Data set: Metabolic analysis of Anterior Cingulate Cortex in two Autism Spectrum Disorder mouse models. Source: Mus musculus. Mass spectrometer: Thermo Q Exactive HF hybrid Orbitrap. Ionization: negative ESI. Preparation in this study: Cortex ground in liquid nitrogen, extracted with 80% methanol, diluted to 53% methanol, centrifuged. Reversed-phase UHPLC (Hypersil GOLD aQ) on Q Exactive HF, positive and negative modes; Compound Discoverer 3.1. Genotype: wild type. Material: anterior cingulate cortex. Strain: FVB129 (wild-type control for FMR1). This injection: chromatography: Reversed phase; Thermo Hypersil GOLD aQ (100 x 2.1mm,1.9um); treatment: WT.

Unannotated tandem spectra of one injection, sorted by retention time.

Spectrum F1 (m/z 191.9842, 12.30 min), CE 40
57.5041,4.1
59.0140,100.0
60.5107,4.2
65.2994,4.4
75.4958,4.5
92.3959,5.1
94.3361,4.4
98.3944,4.5
149.9351,4.6

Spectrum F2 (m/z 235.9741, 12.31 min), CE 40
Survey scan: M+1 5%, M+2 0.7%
59.0140,100.0
191.9844,7.8
235.9740,5.4

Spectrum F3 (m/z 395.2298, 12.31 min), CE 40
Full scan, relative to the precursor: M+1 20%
59.0140,100.0
101.1386,47.4
142.9263,42.2
178.0050,32.7
231.0823,37.9
292.2912,45.3

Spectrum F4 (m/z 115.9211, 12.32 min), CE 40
99.9261,40.0
115.9210,100.0

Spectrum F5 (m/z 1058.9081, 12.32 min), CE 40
87.0565,49.7
96.0096,86.2
110.0246,41.5
127.0516,100.0
128.0356,99.7
129.0674,54.0
198.1263,53.4
240.1740,56.4
951.7373,48.2

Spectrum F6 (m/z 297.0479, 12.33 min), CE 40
81.0599,21.2
94.0384,20.8
149.0101,50.0
172.9393,23.7
266.8713,22.5
278.9979,27.4
297.0474,100.0

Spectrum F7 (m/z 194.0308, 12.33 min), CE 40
59.0142,100.0
101.9426,47.8
129.9030,45.0
130.0179,91.4
131.0144,63.7
176.8955,99.0

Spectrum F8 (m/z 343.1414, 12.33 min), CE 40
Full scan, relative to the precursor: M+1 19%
99.9257,45.7
115.9213,42.9
158.8735,33.8
177.9043,41.7
237.1076,32.5
269.0768,35.5
343.1422,100.0

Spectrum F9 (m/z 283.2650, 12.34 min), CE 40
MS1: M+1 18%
283.1918,0.9
283.2649,100.0
283.3386,0.8

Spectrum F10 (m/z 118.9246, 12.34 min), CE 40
57.9756,0.6
78.0446,0.5
99.9259,1.8
101.9243,5.2
101.9308,1.0
101.9377,0.7
102.9300,0.9
118.9246,100.0

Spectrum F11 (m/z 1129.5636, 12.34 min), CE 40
96.0098,63.2
109.0416,38.9
110.0247,42.0
127.0519,79.6
128.0355,100.0
145.9939,34.3
167.0821,43.7
208.1097,78.7
575.4327,40.5
892.0147,50.0
1085.4810,45.2
1096.7454,51.1
1109.3899,48.3
1118.9320,53.8

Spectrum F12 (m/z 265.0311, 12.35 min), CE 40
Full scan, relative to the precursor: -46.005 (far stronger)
50.9741,7.4
76.9750,6.5
131.0145,25.2
133.0093,100.0
133.8486,7.1
142.9257,23.1
221.0245,21.9
247.0220,7.3
248.0059,7.7
265.0309,28.2

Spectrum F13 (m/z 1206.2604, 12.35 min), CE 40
87.0565,44.8
96.0093,75.4
103.0710,35.5
107.9456,32.1
110.0250,43.2
127.0517,90.7
128.0355,100.0
179.7930,41.0
180.0778,66.0
208.1102,40.8
350.1842,39.9
501.5766,38.3
962.4333,46.0
1010.9141,44.4
1174.1659,59.7
1189.0903,75.3

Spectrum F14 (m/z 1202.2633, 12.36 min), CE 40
109.0407,46.3
110.0248,33.7
122.0256,30.2
127.0516,100.0
128.0359,74.0
165.1044,37.1
171.0426,30.8
180.0784,52.7
186.1260,38.3
208.1111,89.6
303.7465,33.0
462.5614,35.4
600.9116,30.9
631.9041,31.7
1126.9559,48.8
1130.2710,38.4
1139.3856,38.8
1157.9463,36.5
1166.9003,45.6
1172.2312,57.4
1184.2954,45.8

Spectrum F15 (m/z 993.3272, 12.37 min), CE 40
70.8799,26.4
82.0300,33.2
84.0691,26.6
84.8819,25.9
87.0567,44.7
96.0094,48.9
109.0404,34.6
127.0513,77.1
128.0358,69.5
129.0672,35.1
177.9669,27.0
208.1086,38.9
225.7492,27.4
241.7249,28.5
302.3056,100.0
565.7601,27.0
800.0938,32.2
889.5225,33.8

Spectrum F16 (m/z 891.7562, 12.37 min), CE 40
63.3098,92.8
95.6380,79.2
208.5953,100.0
281.4348,94.4
377.6022,87.5
601.8141,95.3

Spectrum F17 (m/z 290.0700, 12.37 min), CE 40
101.9768,58.0
130.0180,100.0
131.0137,94.7
144.0330,74.1
145.0299,87.2
149.1255,63.1
207.0207,60.1
248.8655,65.2

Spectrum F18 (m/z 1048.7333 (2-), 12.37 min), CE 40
154.5597,15.0
198.0912,17.2
208.1104,32.2
209.0939,18.4
209.9526,14.5
226.1196,17.0
226.3001,15.7
302.2919,100.0
368.1965,17.6
1025.7867,29.4
1030.0826,22.2
1034.9727,24.1
1172.1597,21.3

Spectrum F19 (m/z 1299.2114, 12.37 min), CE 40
97.8641,55.1
127.0520,93.7
128.0359,62.3
212.7622,53.1
302.2942,100.0
574.7111,58.4
966.2775,58.0
1074.5795,63.6

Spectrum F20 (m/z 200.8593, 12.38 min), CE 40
99.9261,100.0
200.8596,66.4

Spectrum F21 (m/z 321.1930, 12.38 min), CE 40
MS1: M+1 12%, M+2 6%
57.0762,1.7
74.9908,3.6
76.9702,38.8
94.9809,4.9
134.9940,2.9
136.9727,2.5
142.9250,5.2
150.9892,9.2
152.9697,3.2
189.0377,2.5
287.1508,6.7
302.3049,8.0
303.1820,40.9
304.1871,2.5
305.1611,6.3
321.1927,100.0

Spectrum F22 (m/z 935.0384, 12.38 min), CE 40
87.0563,64.9
96.0094,78.4
127.0515,100.0
180.0776,62.9
208.1107,83.6
369.2043,54.8
517.0755,65.6
556.3755,64.1

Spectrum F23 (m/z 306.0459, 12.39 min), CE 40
53.9142,11.2
130.0177,15.4
131.0138,23.3
174.0245,84.7
175.0208,89.9
244.0270,18.4
288.0353,100.0
289.0356,11.7
302.2827,15.1
306.0456,29.1

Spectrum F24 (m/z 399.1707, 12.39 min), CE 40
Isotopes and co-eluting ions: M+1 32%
77.8890,4.5
154.9479,100.0
168.0730,3.5
172.9589,7.8
212.8290,3.9
277.1839,4.3
302.3070,12.4
310.1324,4.1
327.1973,8.8
399.1697,11.2

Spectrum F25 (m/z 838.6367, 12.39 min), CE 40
80.0003,93.8
96.2132,100.0
138.2325,88.5
710.8895,92.7
739.6356,94.7

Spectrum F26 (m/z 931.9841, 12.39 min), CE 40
141.9987,90.9
149.1255,97.9
263.3116,86.9
375.2880,86.8
856.6482,100.0
898.2413,94.8

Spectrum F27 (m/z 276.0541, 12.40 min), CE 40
130.0176,84.9
131.0140,100.0
142.9252,9.3
144.0332,38.2
145.0302,29.6
192.2284,7.8
232.0478,32.1
233.0448,10.1
244.0295,8.8
258.0438,12.8
276.0554,55.6

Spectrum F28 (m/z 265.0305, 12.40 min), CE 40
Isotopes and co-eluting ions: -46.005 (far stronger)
116.1011,5.6
131.0144,19.8
133.0094,100.0
142.9257,16.3
221.0249,24.9
247.0212,8.4
265.0325,23.5

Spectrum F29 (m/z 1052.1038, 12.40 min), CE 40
95.4344,76.0
95.5336,100.0
122.8068,76.4
134.5893,74.6
142.7034,82.9
170.3106,75.5

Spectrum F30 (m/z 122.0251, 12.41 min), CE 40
66.0351,34.2
94.0303,100.0
122.0245,82.3

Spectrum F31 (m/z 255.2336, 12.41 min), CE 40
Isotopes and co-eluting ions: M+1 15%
255.1520,1.0
255.2337,100.0
255.2980,1.5

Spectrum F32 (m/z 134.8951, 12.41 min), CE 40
99.9260,5.9
102.0644,0.5
117.9189,0.6
134.8950,100.0

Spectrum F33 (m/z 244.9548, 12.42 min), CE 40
142.9253,100.0
143.9254,6.4
244.9554,44.6

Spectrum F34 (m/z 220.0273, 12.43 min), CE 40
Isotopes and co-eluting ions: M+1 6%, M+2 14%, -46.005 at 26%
62.9493,1.6
87.0065,1.3
88.0061,4.5
89.0027,6.9
117.9288,4.8
118.9256,1.9
143.9253,5.1
176.0203,2.0
202.0177,2.1
202.8527,1.8
220.0271,100.0

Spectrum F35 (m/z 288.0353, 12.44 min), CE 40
59.0141,13.3
63.9705,13.0
142.9256,26.9
288.0352,100.0

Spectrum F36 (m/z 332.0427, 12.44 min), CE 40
95.8734,29.3
101.1395,31.9
110.0249,23.6
142.9254,100.0
188.0903,28.0
302.2856,43.8
309.7918,27.5
314.0302,74.2
332.0419,64.5

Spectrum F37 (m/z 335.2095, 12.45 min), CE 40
83.9043,26.8
241.0578,19.1
284.3431,19.5
303.1804,58.9
328.7251,20.3
335.2088,100.0

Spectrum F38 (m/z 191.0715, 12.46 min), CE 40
59.0141,100.0
148.9393,38.9
159.0454,17.5

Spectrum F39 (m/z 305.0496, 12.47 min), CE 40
61.9087,12.0
129.0208,11.1
130.0169,27.4
149.1538,10.4
173.0283,49.5
174.0246,100.0
175.0205,42.9
287.0389,89.5
288.0363,18.8
305.0479,34.4

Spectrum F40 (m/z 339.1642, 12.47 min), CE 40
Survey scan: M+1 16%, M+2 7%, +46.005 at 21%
60.0228,4.0
183.0126,43.4
187.1911,3.9
339.1644,100.0

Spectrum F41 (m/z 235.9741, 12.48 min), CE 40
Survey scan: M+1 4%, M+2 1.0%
59.0140,100.0
191.9846,7.6
235.9738,4.7

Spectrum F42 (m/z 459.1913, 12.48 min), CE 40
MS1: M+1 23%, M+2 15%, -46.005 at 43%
57.0646,84.3
95.5060,97.7
96.1655,90.5
112.8300,100.0
117.0064,90.4
156.6226,85.5
162.3627,90.6

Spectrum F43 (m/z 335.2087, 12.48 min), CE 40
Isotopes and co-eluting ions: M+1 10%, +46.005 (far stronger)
56.0269,15.7
73.8907,13.8
80.9564,17.1
80.9954,15.5
110.0732,15.3
142.9261,25.1
302.2974,37.1
303.1820,50.9
335.2092,100.0

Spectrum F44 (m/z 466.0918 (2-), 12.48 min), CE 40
86.9241,87.6
102.8959,76.7
114.1621,77.1
121.0297,95.6
155.0342,93.6
168.5540,96.4
199.8506,83.2
225.5081,87.4
226.6194,75.8
241.5531,79.7
264.1197,81.0
297.6733,86.8
549.6562,100.0
698.5370,96.0

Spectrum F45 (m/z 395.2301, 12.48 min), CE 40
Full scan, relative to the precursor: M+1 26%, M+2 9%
59.0140,100.0
66.4356,25.4
128.7712,30.0
161.6874,27.1
302.2912,44.2
330.1523,33.4

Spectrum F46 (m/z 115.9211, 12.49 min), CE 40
99.9261,41.1
115.9210,100.0

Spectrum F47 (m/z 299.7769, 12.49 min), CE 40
59.4786,9.3
91.8739,9.2
199.8515,100.0
215.4365,9.3
299.7757,43.7

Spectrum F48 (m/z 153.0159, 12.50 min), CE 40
75.0771,5.2
99.9454,6.0
133.0097,100.0
149.1202,6.4
153.0165,24.3

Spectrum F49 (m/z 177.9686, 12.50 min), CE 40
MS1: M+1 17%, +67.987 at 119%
59.0140,100.0
101.1328,9.4
120.0232,8.3

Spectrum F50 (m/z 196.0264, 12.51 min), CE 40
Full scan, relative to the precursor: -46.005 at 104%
65.0014,29.2
83.8833,26.6
132.0137,100.0
133.0097,66.6
176.0202,40.2

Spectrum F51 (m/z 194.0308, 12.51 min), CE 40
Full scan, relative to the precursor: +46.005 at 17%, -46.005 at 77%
59.0140,100.0
101.1242,65.5
130.0183,61.5
145.9337,55.4
176.8970,56.5

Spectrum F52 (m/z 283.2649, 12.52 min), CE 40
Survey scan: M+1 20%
70.8155,1.1
283.2650,100.0

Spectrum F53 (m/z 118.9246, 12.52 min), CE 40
99.9260,1.5
101.9243,3.9
101.9307,0.8
118.9246,100.0

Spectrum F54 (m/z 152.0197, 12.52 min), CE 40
77.0802,7.0
132.0132,100.0
133.0096,37.3
152.0190,10.2

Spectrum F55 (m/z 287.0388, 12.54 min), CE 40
59.0141,18.6
142.9256,51.5
201.2175,15.8
287.0395,100.0

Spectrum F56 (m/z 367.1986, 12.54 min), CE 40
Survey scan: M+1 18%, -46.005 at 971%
80.9651,65.1
154.9960,63.7
302.3078,100.0

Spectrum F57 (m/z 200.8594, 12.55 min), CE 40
99.9261,100.0
100.9262,4.0
200.8596,68.5

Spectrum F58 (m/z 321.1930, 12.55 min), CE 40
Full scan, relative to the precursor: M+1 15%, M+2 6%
74.9910,3.6
76.9703,44.9
94.9810,10.9
134.9946,2.4
136.9737,2.6
142.9254,2.4
150.9889,8.1
152.9690,2.6
203.9873,1.6
243.7641,1.9
287.1521,6.3
298.2686,1.7
303.1821,45.0
305.1622,8.1
321.1928,100.0

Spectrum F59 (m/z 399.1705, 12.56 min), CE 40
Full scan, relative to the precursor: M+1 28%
70.9220,3.1
154.9478,100.0
172.9583,7.8
375.3751,3.2
381.1585,3.4
399.1707,8.6

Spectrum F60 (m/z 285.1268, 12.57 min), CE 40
78.9593,100.0
115.9210,8.5
285.1267,18.6

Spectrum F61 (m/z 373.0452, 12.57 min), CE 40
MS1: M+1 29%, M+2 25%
59.0141,23.2
62.9787,22.1
165.1454,19.6
225.0088,48.6
286.1107,24.0
357.0134,100.0
373.0478,28.4

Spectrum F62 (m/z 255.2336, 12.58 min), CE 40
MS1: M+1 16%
255.1692,1.2
255.2006,4.7
255.2335,100.0
255.3149,0.9

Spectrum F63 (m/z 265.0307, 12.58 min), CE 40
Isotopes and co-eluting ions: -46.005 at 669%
111.0121,5.3
131.0142,28.0
133.0095,100.0
142.9252,12.7
221.0245,23.4
247.0216,6.9
265.0312,30.8
